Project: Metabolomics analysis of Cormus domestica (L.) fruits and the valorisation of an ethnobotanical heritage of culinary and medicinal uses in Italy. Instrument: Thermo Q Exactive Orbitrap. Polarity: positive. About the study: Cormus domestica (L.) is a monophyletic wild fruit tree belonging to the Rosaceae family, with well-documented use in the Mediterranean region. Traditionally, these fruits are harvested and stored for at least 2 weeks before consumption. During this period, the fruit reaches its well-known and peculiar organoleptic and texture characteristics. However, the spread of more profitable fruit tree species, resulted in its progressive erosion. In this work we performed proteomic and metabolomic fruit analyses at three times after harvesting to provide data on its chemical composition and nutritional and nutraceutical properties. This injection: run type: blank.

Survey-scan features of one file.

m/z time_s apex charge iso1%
115.1116 446 2.3e6 - -
208.1904 446 1.8e6 - -
173.1534 446 1.4e6 - -
220.1540 446 1.3e6 - -
384.2951 446 1.1e6 - -
234.2060 446 1.1e6 - -
367.2687 446 9.6e5 - -
323.1825 446 8.9e5 - -
275.1163 446 7.1e5 - -
222.2061 446 6.3e5 - -
455.2632 447 9.3e5 3 52
214.1199 447 8.6e5 - -
456.9149 447 5.8e5 3 51
261.1094 448 1.0e6 - -
504.6332 448 9.6e5 3 78
506.2851 448 9.4e5 3 86
229.1433 448 1.6e6 - -
246.1696 448 1.2e6 - -
159.0155 448 4.7e5 - -
245.1508 448 9.0e5 - -
205.1584 448 6.9e5 - -
293.1356 449 1.1e6 - -
223.0964 449 1.2e6 - -
318.2273 449 6.6e5 - -
471.5906 449 5.6e5 - -
197.1173 449 4.6e5 - -
295.1513 449 2.1e6 1 16
469.9387 449 6.9e5 - -
269.1743 449 5.4e5 - -
290.1959 449 5.2e5 - -
281.1356 450 2.2e6 1 16
519.3088 450 9.4e5 3 82
520.9605 450 6.7e5 3 100
153.0543 450 4.9e5 - -
522.9465 450 4.4e5 - -
259.1538 450 1.4e6 - -
216.1955 450 7.1e5 - -
269.1355 450 7.0e5 - -
199.1690 450 2.3e6 1 13
291.1564 450 7.4e5 - -
159.0155 450 5.4e5 - -
221.1506 451 2.5e6 - -
244.2268 451 6.1e5 - -
486.2658 451 6.6e5 3 63
484.6140 452 6.0e5 3 82
201.1482 452 2.4e6 - -
199.1299 452 2.3e6 - -
533.9841 452 8.0e5 3 78
307.1876 452 7.3e5 - -
535.9702 452 6.1e5 - -
246.2061 452 4.8e5 - -
537.2874 452 4.5e5 - -
218.1748 452 5.7e5 - -
139.0387 452 5.0e5 - -
153.0539 452 4.6e5 - -
191.0231 452 4.3e5 - -
191.1035 453 5.4e5 - -
207.1351 453 5.0e5 - -
105.9628 453 4.4e5 - -
321.1668 454 4.6e5 - -
263.1615 454 2.6e6 1 17
241.1769 454 1.5e6 - -
499.2895 454 6.8e5 - -
500.9412 454 6.4e5 3 82
181.0492 454 2.9e6 - -
268.1540 454 2.7e6 1 16
163.0387 454 2.2e6 - -
550.3113 454 9.0e5 3 56
548.6595 454 8.4e5 3 70
211.1302 454 6.7e5 - -
261.0521 454 6.4e5 - -
385.3461 455 4.4e5 - -
265.1407 455 2.3e6 1 13
373.2191 455 1.1e6 - -
225.1484 455 1.0e6 - -
200.2370 455 8.7e5 - -
288.2166 455 4.8e5 - -
173.1646 456 3.1e6 1 12
263.0676 456 1.1e6 - -
241.0856 456 5.8e5 - -
195.1464 456 5.1e5 - -
172.1693 457 3.2e6 1 11
197.1142 457 7.6e5 - -
564.9867 457 7.6e5 3 97
513.9648 457 7.4e5 3 89
563.3351 457 7.2e5 3 91
515.6168 457 6.4e5 - -
274.2010 457 4.4e5 - -
302.2323 457 4.4e5 - -
306.1309 457 4.6e5 - -
194.1511 457 5.4e5 - -
149.9526 457 3.1e6 - -
289.1771 457 8.4e5 - -
209.1536 457 4.8e5 - -
159.0149 457 4.7e5 - -
295.1513 458 1.3e6 - -
275.1614 458 1.2e6 - -
579.6619 458 7.1e5 - -
530.2920 458 6.5e5 3 91
231.1588 458 5.4e5 - -
239.1249 459 2.4e6 1 12
245.1744 459 8.8e5 - -
139.0387 459 6.2e5 - -
578.0101 459 5.6e5 3 84
245.1507 459 5.0e5 - -
528.6402 459 6.0e5 3 75
390.2117 459 5.8e5 - -
373.1852 459 4.5e5 - -
297.1305 459 6.5e5 - -
293.1356 459 5.9e5 - -
234.1696 459 4.5e5 - -
309.1304 460 5.7e5 - -
179.1068 460 5.3e5 - -
543.3155 461 8.5e5 3 63
592.6852 461 6.6e5 3 58
544.9674 461 5.2e5 3 80
257.1719 461 9.8e5 - -
97.0646 462 4.5e5 - -
151.1479 462 6.8e5 - -
169.1584 462 4.7e5 - -
237.1456 462 2.3e6 - -
609.3403 462 4.4e5 - -
203.2115 463 1.3e6 - -
229.1794 463 9.8e5 - -
557.9911 463 4.9e5 3 158
243.1588 463 4.8e5 - -
607.3611 463 4.5e5 - -
559.6426 463 6.2e5 3 74
167.0126 463 1.2e6 - -
313.1618 463 9.6e5 - -
331.1510 463 8.6e5 - -
144.0323 463 5.9e5 - -
387.1982 463 5.8e5 - -
139.0387 464 4.9e5 - -
185.1533 464 1.3e6 - -
326.1956 464 4.6e5 - -
193.1584 464 1.5e6 - -
261.1457 464 8.5e5 - -
233.1508 465 3.1e6 1 14
263.1614 465 2.0e6 - -
207.1349 465 5.8e5 - -
574.3180 465 5.1e5 - -
219.1350 465 6.8e5 - -
572.6664 465 5.6e5 3 64
267.1562 465 1.3e6 - -
184.9768 465 6.4e5 - -
159.0143 465 5.3e5 - -
243.1350 465 4.8e5 - -
186.2213 466 2.3e6 - -
225.1481 466 1.2e6 - -
241.1405 466 2.4e6 - -
247.1301 466 1.3e6 - -
177.1634 466 9.2e5 - -
310.2007 466 9.1e5 - -
315.1562 466 8.7e5 - -
338.2319 466 5.4e5 - -
587.3417 466 5.1e5 - -
205.1584 467 1.6e6 - -
237.1844 467 1.2e6 - -
195.1740 467 9.9e5 - -
221.1141 467 6.7e5 - -
193.1192 467 6.9e5 - -
153.0543 467 5.5e5 - -
139.0384 467 4.9e5 - -
229.0678 467 5.6e5 - -
199.1318 467 5.5e5 - -
302.2322 467 4.4e5 - -
113.0707 468 1.3e6 - -
96.0442 468 4.4e5 - -
245.1508 468 1.9e6 - -
255.1950 468 1.1e6 - -
539.2090 469 1.2e6 1 30
300.2529 469 6.1e5 - -
153.0544 469 4.9e5 - -
151.9494 469 1.8e6 - -
277.1770 469 1.8e6 1 18
207.1740 469 1.3e6 - -
247.1665 469 8.8e5 - -
189.1634 469 5.4e5 - -
505.2941 469 5.2e5 - -
197.1645 470 1.5e6 - -
207.1350 470 5.3e5 - -
230.1746 470 4.3e5 - -
318.2273 470 5.7e5 - -
252.1566 470 4.7e5 - -
255.1587 471 3.2e6 1 16
295.1512 471 2.7e6 1 15
272.1852 471 1.9e6 - -
273.1093 471 1.2e6 - -
290.1958 471 7.2e5 - -
279.1927 471 4.7e5 - -
172.1693 471 1.4e6 - -
268.1539 471 1.1e6 - -
329.0780 471 8.4e5 - -
283.1518 471 5.4e5 - -
194.1510 471 4.6e5 - -
301.1041 471 9.8e5 - -
210.1848 471 4.4e5 - -
307.0960 472 1.2e6 1 22
321.1433 472 4.4e5 - -
172.2056 472 1.8e6 - -
251.1249 472 1.2e6 - -
269.1355 472 4.9e5 - -
183.1377 473 1.1e6 - -
231.1587 473 1.1e6 - -
159.0153 473 4.7e5 - -
255.2506 473 4.5e5 - -
239.1249 473 2.1e6 1 12
307.1512 473 4.4e5 - -
254.1898 474 4.9e5 - -
240.1954 474 5.8e5 - -
226.1797 474 2.0e6 - -
289.1771 474 1.3e6 - -
321.1668 474 5.4e5 - -
191.1037 474 4.3e5 - -
187.1802 475 2.6e6 - -
298.1258 475 9.5e5 - -
258.2061 475 4.9e5 - -
209.1619 475 7.6e5 - -
159.0150 476 4.7e5 - -
271.1664 477 2.2e6 1 20
229.1795 477 1.2e6 - -
281.1356 477 7.2e5 - -
185.9744 477 3.0e6 - -
237.1456 477 2.2e6 1 16
183.9882 477 1.1e6 - -
285.1085 477 6.5e5 - -
299.2115 478 4.6e5 - -
269.1720 478 1.1e6 - -
273.2529 478 7.5e5 - -
273.1456 478 5.8e5 - -
187.1090 479 1.7e6 - -
298.1776 479 9.7e5 - -
243.1951 479 9.3e5 - -
268.1879 479 6.1e5 - -
207.1351 479 6.1e5 - -
247.1300 479 1.8e6 - -
266.1513 479 1.7e6 - -
209.1535 479 1.1e6 - -
315.1775 479 8.4e5 - -
223.1691 479 2.0e6 1 19
249.1457 479 1.8e6 - -
245.1508 479 1.6e6 - -
338.1662 479 8.7e5 - -
425.3105 479 6.4e5 - -
352.1819 479 4.7e5 - -
442.3369 480 8.4e5 - -
447.2921 480 2.7e6 1 19
295.1513 480 1.0e6 - -
309.1669 480 9.9e5 - -
211.1691 480 1.0e6 - -
233.1508 480 8.5e5 - -
139.0388 480 6.4e5 - -
314.2767 480 5.0e5 - -
310.3100 480 4.4e5 - -
228.2318 481 2.6e6 1 18
305.1718 481 4.7e5 - -
159.0155 481 5.1e5 - -
295.1877 481 1.0e6 - -
225.1957 481 8.8e5 - -
241.1405 482 2.7e6 1 12
198.1849 482 2.5e6 - -
220.1667 482 7.0e5 - -
271.1802 482 5.5e5 - -
264.0781 482 5.1e5 - -
339.1562 482 4.4e5 - -
277.1771 482 1.3e6 - -
182.0089 482 5.1e5 - -
159.0152 482 4.8e5 - -
219.1587 482 4.6e5 - -
139.0382 483 4.4e5 - -
225.1455 484 1.2e6 - -
210.1849 484 8.6e5 - -
177.1635 484 4.7e5 - -
268.2268 484 5.4e5 - -
234.1696 485 2.1e6 - -
262.2010 485 8.2e5 - -
255.0989 485 5.3e5 - -
139.0386 485 4.5e5 - -
225.1845 485 2.0e6 - -
203.1274 485 1.3e6 - -
149.0342 485 4.8e5 - -
183.0802 486 3.0e6 1 16
207.1740 486 1.9e6 - -
221.1535 486 1.2e6 - -
239.1639 486 3.2e6 1 15
153.0544 486 4.9e5 - -
265.2522 486 4.4e5 - -
240.1954 486 4.3e5 - -
205.1584 487 1.8e6 - -
330.1671 487 1.4e6 - -
214.1798 487 8.7e5 - -
271.1664 487 7.3e5 - -
369.0114 487 5.0e5 - -
453.2219 487 4.9e5 - -
347.0295 487 6.3e5 - -
325.1616 488 8.0e5 - -
285.1685 488 5.5e5 - -
331.1511 488 4.5e5 - -
431.2608 488 4.8e5 - -
259.0937 488 4.5e5 - -
251.1636 488 1.6e6 - -
317.1356 488 5.0e5 - -
184.1693 488 7.3e5 - -
165.1271 489 1.3e6 - -
235.1299 489 1.0e6 - -
159.0155 489 4.4e5 - -
198.1849 489 8.9e5 - -
215.1638 490 2.0e6 1 12
206.1900 490 6.5e5 - -
201.1845 490 4.3e5 - -
309.1669 490 1.3e6 - -
167.1427 490 1.1e6 - -
195.1379 490 8.9e5 - -
297.1692 491 2.4e6 1 19
319.1512 491 1.9e6 1 17
397.1827 491 4.4e5 - -
327.1775 491 6.4e5 - -
183.1740 491 6.0e5 - -
270.2060 491 6.0e5 - -
177.1270 491 5.6e5 - -
149.1323 491 5.1e5 - -
298.2374 492 6.7e5 - -
253.1406 492 2.2e6 - -
259.1901 492 1.2e6 - -
294.2636 492 6.4e5 - -
263.0558 493 1.5e6 - -
223.0633 493 1.0e6 - -
266.2322 493 9.1e5 - -
319.1874 493 5.7e5 - -
423.2348 493 4.8e5 - -
383.1823 493 4.7e5 - -
139.0386 493 4.6e5 - -
193.1195 493 2.4e6 - -
331.0017 494 9.6e5 - -
374.0625 494 4.8e5 - -
213.1845 494 1.2e6 - -
352.9835 494 1.2e6 - -
372.0654 494 5.7e5 - -
391.2085 494 1.7e6 1 22
159.0155 494 5.5e5 - -
98.9839 494 4.9e5 - -
359.2399 494 4.8e5 - -
171.1376 495 2.5e6 - -
318.2789 495 4.4e5 - -
233.1744 495 2.7e6 1 13
250.2010 495 5.1e5 - -
269.1743 495 1.1e6 - -
340.2114 495 4.3e5 - -
295.1533 496 1.1e6 - -
423.1983 496 4.9e5 - -
333.1093 496 4.8e5 - -
215.1639 496 2.3e6 - -
277.1431 496 1.8e6 1 18
127.1115 496 1.2e6 - -
153.0539 496 4.8e5 - -
257.1740 496 4.7e5 - -
149.0070 496 4.5e5 - -
194.1512 497 2.2e6 - -
293.1356 497 5.8e5 - -
291.1563 497 2.2e6 1 15
286.2010 497 5.9e5 - -
186.1850 497 4.8e5 - -
163.0387 498 2.2e6 - -
237.1119 498 1.6e6 - -
139.0543 498 1.1e6 - -
272.2581 499 4.7e5 - -
227.2001 499 3.2e6 1 14
270.2061 499 2.0e6 - -
251.1251 499 1.7e6 - -
244.2268 499 7.9e5 - -
211.1305 499 4.8e5 - -
427.2085 499 4.5e5 - -
235.1691 499 2.3e6 - -
258.1697 500 4.7e5 - -
263.1251 500 2.4e6 1 15
181.1220 500 1.2e6 - -
207.1349 500 1.1e6 - -
315.1199 500 8.9e5 - -
281.2664 500 5.2e5 - -
136.0755 500 4.6e5 - -
209.1535 501 1.2e6 - -
305.1485 501 6.9e5 - -
283.1666 501 5.3e5 - -
270.0613 501 4.6e5 - -
292.0433 501 6.4e5 - -
250.1183 502 2.0e6 - -
309.1668 502 2.6e6 1 19
137.1322 502 8.7e5 - -
271.1689 502 7.2e5 - -
304.2115 502 5.3e5 - -
294.2272 502 5.2e5 - -
311.1842 502 7.2e5 - -
277.2008 502 5.9e5 - -
333.1667 502 5.2e5 - -
293.1508 503 1.0e6 - -
335.1824 503 4.5e5 - -
159.0156 503 5.1e5 - -
353.1719 503 4.3e5 - -
187.1326 504 3.0e6 1 11
